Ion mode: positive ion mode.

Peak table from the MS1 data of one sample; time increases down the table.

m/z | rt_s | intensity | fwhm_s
593.576 | 987 | 5.5e1 | 30
579.563 | 987 | 5.1e1 | 5
638.640 | 987 | 5.1e1 | 4
633.610 | 987 | 4.3e1 | 13
551.537 | 987 | 4.1e1 | 4
519.455 | 987 | 1.1e1 | 4
614.567 | 988 | 5.4e1 | 2
658.625 | 988 | 5.4e1 | 2
609.611 | 988 | 4.7e1 | 5
793.565 | 988 | 4.2e1 | 4
642.607 | 988 | 3.9e1 | 4
633.630 | 988 | 3.6e1 | 3
129.988 | 988 | 2.8e1 | 22
559.512 | 988 | 1.8e1 | 5
691.705 | 988 | 1.2e1 | 3
613.653 | 988 | 1.1e1 | 4
623.630 | 988 | 4.1e1 | 4
749.543 | 988 | 3.6e1 | 5
147.932 | 988 | 1.8e1 | 7
744.554 | 988 | 1.1e1 | 5
526.527 | 989 | 6.3e1 | 19
664.668 | 989 | 5.3e1 | 14
443.329 | 989 | 3.5e1 | 5
589.542 | 989 | 3.3e1 | 4
705.696 | 989 | 1.6e1 | 4
634.874 | 989 | 1.6e1 | 5
726.704 | 989 | 1.4e1 | 3
560.520 | 989 | 4.7e1 | 6
642.591 | 989 | 4.2e1 | 7
498.500 | 989 | 3.3e1 | 4
549.521 | 989 | 3.2e1 | 3
626.555 | 989 | 2.5e1 | 10
142.993 | 989 | 1.2e1 | 7
512.518 | 990 | 5.0e1 | 6
621.620 | 990 | 4.8e1 | 7
732.750 | 990 | 1.6e1 | 6
539.527 | 990 | 4.1e1 | 4
487.364 | 990 | 3.0e1 | 7
615.555 | 990 | 2.9e1 | 4
537.517 | 990 | 2.7e1 | 5
770.871 | 990 | 1.9e1 | 5
581.579 | 991 | 4.9e1 | 10
614.558 | 991 | 4.3e1 | 4
553.560 | 991 | 3.8e1 | 4
637.640 | 991 | 3.6e1 | 7
100.510 | 991 | 2.5e1 | 8
533.482 | 991 | 2.3e1 | 6
537.914 | 991 | 1.5e1 | 3
464.425 | 991 | 1.3e1 | 8
306.894 | 991 | 1.1e1 | 5
624.637 | 991 | 4.9e1 | 6
525.522 | 991 | 3.5e1 | 8
705.510 | 991 | 3.2e1 | 6
646.626 | 992 | 6.1e1 | 10
607.592 | 992 | 4.8e1 | 11
518.476 | 992 | 2.9e1 | 4
726.686 | 992 | 1.3e1 | 4
635.634 | 992 | 4.0e1 | 4
103.957 | 992 | 3.4e1 | 14
678.676 | 992 | 3.3e1 | 7
481.447 | 992 | 1.7e1 | 3
658.617 | 993 | 4.1e1 | 4
661.488 | 993 | 3.6e1 | 5
672.632 | 993 | 3.1e1 | 6
509.492 | 993 | 2.3e1 | 3
530.466 | 993 | 2.1e1 | 6
634.884 | 993 | 2.0e1 | 5
357.254 | 993 | 1.9e1 | 4
136.023 | 993 | 1.7e1 | 8
111.519 | 993 | 1.6e1 | 5
170.097 | 993 | 1.5e1 | 10
611.187 | 993 | 5.7e1 | 5
553.545 | 993 | 4.1e1 | 3
624.190 | 993 | 3.3e1 | 7
623.621 | 993 | 3.2e1 | 3
686.667 | 993 | 3.1e1 | 12
611.620 | 993 | 2.8e1 | 6
666.690 | 993 | 2.5e1 | 5
584.612 | 993 | 2.0e1 | 3
478.442 | 993 | 2.0e1 | 5
186.982 | 993 | 1.5e1 | 4
453.789 | 993 | 1.3e1 | 3
362.928 | 994 | 4.8e1 | 8
605.572 | 994 | 4.1e1 | 7
551.535 | 994 | 3.6e1 | 9
549.512 | 994 | 3.1e1 | 5
401.935 | 994 | 2.5e1 | 7
438.390 | 994 | 1.6e1 | 3
223.986 | 994 | 1.4e1 | 5
510.500 | 994 | 5.7e1 | 12
660.631 | 994 | 5.3e1 | 5
619.595 | 994 | 4.0e1 | 8
541.549 | 994 | 3.0e1 | 7
677.670 | 994 | 2.3e1 | 7
105.954 | 994 | 1.5e1 | 5
571.597 | 994 | 1.2e1 | 4
630.585 | 995 | 5.8e1 | 7
612.178 | 995 | 4.3e1 | 5
647.630 | 995 | 3.8e1 | 15
600.559 | 995 | 3.7e1 | 4
